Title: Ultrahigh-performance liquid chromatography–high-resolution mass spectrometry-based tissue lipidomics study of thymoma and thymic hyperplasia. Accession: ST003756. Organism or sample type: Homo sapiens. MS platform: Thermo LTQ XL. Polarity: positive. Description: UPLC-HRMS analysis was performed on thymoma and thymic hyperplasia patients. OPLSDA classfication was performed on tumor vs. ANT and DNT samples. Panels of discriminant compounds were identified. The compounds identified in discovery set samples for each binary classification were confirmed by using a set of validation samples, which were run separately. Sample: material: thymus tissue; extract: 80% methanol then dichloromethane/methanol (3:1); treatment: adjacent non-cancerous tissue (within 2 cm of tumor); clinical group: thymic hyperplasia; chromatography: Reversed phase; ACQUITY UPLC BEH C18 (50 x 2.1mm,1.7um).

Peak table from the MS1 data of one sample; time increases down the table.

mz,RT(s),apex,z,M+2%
729.552,498,3.3e3,-,-
283.839,498,3.2e3,-,-
761.546,499,2.2e4,1,-
757.623,499,1.8e4,-,-
876.553,499,1.6e4,1,-
832.581,499,1.0e4,1,-
844.535,499,9.7e3,1,-
429.432,499,9.1e3,-,-
798.539,499,8.5e3,-,-
811.566,499,6.6e3,-,-
1143.925,499,5.7e3,-,-
760.344,499,4.3e3,2,-
926.567,499,4.2e3,-,-
815.560,499,3.6e3,-,-
760.634,500,3.7e4,-,-
761.614,500,3.4e4,-,-
760.660,500,2.7e4,1,-
811.644,500,8.9e3,-,-
810.654,500,8.5e3,-,-
760.719,500,8.3e3,-,-
810.681,500,7.6e3,-,-
779.557,500,7.4e3,2,-
810.532,500,6.5e3,-,-
810.523,500,5.7e3,-,-
598.504,500,4.8e3,-,-
184.073,500,3.7e3,-,-
198.282,501,1.8e4,-,-
848.556,501,9.4e3,1,-
626.535,501,5.9e3,-,-
338.323,501,5.5e3,-,-
202.653,501,5.1e3,-,-
804.567,501,4.4e3,-,-
524.647,501,3.8e3,-,-
796.587,501,3.7e3,2,-
100.075,501,3.7e3,-,-
198.202,501,3.6e3,-,-
789.547,501,3.5e3,-,-
429.365,501,3.4e3,-,-
760.497,502,1.6e4,-,-
794.569,502,9.3e3,-,-
760.462,502,8.8e3,-,-
758.626,502,7.8e3,-,-
193.974,502,4.6e3,-,-
1010.538,502,3.9e3,-,-
1144.929,502,3.4e3,-,-
385.337,502,2.9e3,-,-
738.543,503,1.2e4,-,-
200.149,503,1.1e4,-,-
338.333,503,7.4e3,-,-
786.553,503,4.6e3,-,-
760.845,503,3.7e3,-,-
810.547,504,7.4e3,1,-
385.342,504,6.2e3,-,-
783.636,504,5.7e3,-,-
655.469,504,5.0e3,-,-
299.306,504,3.4e3,-,-
218.060,504,3.1e3,-,-
810.645,505,1.4e4,-,-
786.652,505,5.1e3,-,-
795.573,505,4.2e3,-,-
748.527,505,3.4e3,-,-
894.552,505,3.3e3,-,-
736.545,505,2.9e3,-,-
787.583,506,6.3e3,-,-
259.966,506,5.2e3,-,-
384.325,506,4.7e3,-,-
241.551,506,3.2e3,-,-
429.368,506,3.1e3,-,-
629.454,506,3.1e3,-,-
221.060,507,3.9e3,-,-
232.050,507,3.3e3,-,-
943.842,507,2.9e3,-,-
429.426,508,8.4e3,-,-
520.508,508,7.9e3,-,-
800.589,508,4.7e3,-,-
966.211,508,4.6e3,-,-
485.467,508,4.2e3,-,-
734.514,508,4.0e3,-,-
797.623,508,3.7e3,-,-
760.802,508,3.4e3,-,-
471.415,508,3.2e3,-,-
787.630,509,7.9e3,-,-
618.376,509,3.7e3,-,-
520.581,509,3.3e3,-,-
814.557,509,3.1e3,-,-
209.096,509,2.9e3,-,-
760.540,510,1.1e4,-,-
676.680,510,3.2e3,-,-
636.556,512,1.2e4,1,-
209.154,512,4.2e3,-,-
613.480,512,3.3e3,-,-
110.060,513,5.3e3,-,-
921.859,513,3.3e3,-,-
138.091,513,3.3e3,-,-
735.539,513,3.2e3,-,-
324.217,513,3.1e3,-,-
429.436,514,7.6e3,-,-
734.610,514,7.3e3,-,-
760.555,514,2.2e4,-,-
429.395,514,1.3e4,-,-
384.364,514,8.6e3,-,-
360.362,514,3.5e3,-,-
100.075,514,3.4e3,-,-
286.238,515,2.9e3,-,-
662.571,516,1.9e4,1,-
198.285,516,1.2e4,-,-
756.590,516,8.0e3,1,-
256.176,516,3.9e3,-,-
428.392,516,3.4e3,-,-
818.604,516,3.1e3,-,-
639.495,517,5.2e3,-,-
429.373,517,4.3e3,-,-
178.159,517,3.8e3,-,-
782.604,517,3.2e3,-,-
734.548,518,7.5e3,-,-
582.592,518,5.7e3,-,-
428.385,518,4.2e3,-,-
139.050,518,3.7e3,-,-
256.264,518,3.3e3,-,-
286.927,518,3.1e3,-,-
537.534,519,6.6e3,-,-
787.582,520,1.6e4,-,-
430.398,520,3.6e3,-,-
813.600,520,2.9e3,-,-
787.571,521,1.2e4,-,-
200.153,521,8.2e3,-,-
760.660,521,6.1e3,-,-
692.521,521,5.6e3,-,-
178.037,521,3.0e3,-,-
786.527,522,1.5e4,1,-
429.378,522,4.5e3,-,-
793.125,522,3.0e3,-,-
538.535,522,3.0e3,-,-
412.777,523,1.0e4,-,-
624.519,523,1.0e4,-,-
786.509,523,8.6e3,1,-
786.695,523,8.2e3,1,-
726.563,523,5.1e3,-,-
786.402,523,5.0e3,-,-
760.505,523,4.2e3,-,-
786.677,524,1.3e4,-,-
786.501,524,7.3e3,1,-
652.550,524,6.4e3,1,-
786.465,524,6.1e3,-,-
870.551,524,5.6e3,1,-
942.561,524,5.0e3,-,-
787.482,524,4.8e3,-,-
786.439,524,4.5e3,3,-
764.639,524,4.3e3,-,-
613.181,524,3.5e3,-,-
133.105,524,3.2e3,-,-
824.555,525,6.3e3,-,-
785.601,525,4.3e3,-,-
760.470,525,4.2e3,-,-
429.367,525,4.1e3,-,-
626.535,525,3.5e3,-,-
746.570,525,3.3e3,-,-
813.619,526,4.7e4,1,-
738.544,526,3.5e4,1,13
808.581,526,3.2e4,1,-
767.686,526,2.2e4,1,13
753.563,526,1.3e4,1,-
200.150,526,1.1e4,-,-
787.542,526,7.8e3,-,-
800.593,526,6.4e3,-,-
196.904,526,6.0e3,-,-
970.557,526,5.5e3,-,-
903.573,526,5.5e3,-,-
384.369,526,4.7e3,-,-
797.593,526,4.2e3,-,-
315.496,526,4.1e3,-,-
141.113,526,3.8e3,-,-
283.839,526,3.7e3,-,-
241.552,526,3.6e3,-,-
198.287,527,1.2e4,-,-
196.653,527,1.1e4,-,-
787.500,527,6.4e3,-,-
338.319,527,4.4e3,-,-
862.632,527,3.0e3,-,-
786.685,528,1.1e4,-,-
809.599,528,5.1e3,-,-
805.573,528,3.7e3,-,-
874.574,528,3.4e3,1,-
786.647,529,2.5e4,1,31
384.337,529,1.7e4,1,-
786.425,529,5.9e3,3,-
618.368,529,3.7e3,-,-
854.574,529,3.0e3,-,-
787.585,530,4.2e4,-,-
760.618,530,2.9e4,-,-
748.585,530,2.2e4,1,-
787.573,530,2.0e4,-,-
384.356,530,2.0e4,1,-
429.418,530,1.7e4,-,-
810.580,530,1.0e4,-,-
338.325,530,9.9e3,1,-
572.441,530,7.8e3,-,-
902.569,530,7.2e3,-,-
764.559,530,5.8e3,-,-
966.198,530,5.4e3,-,-
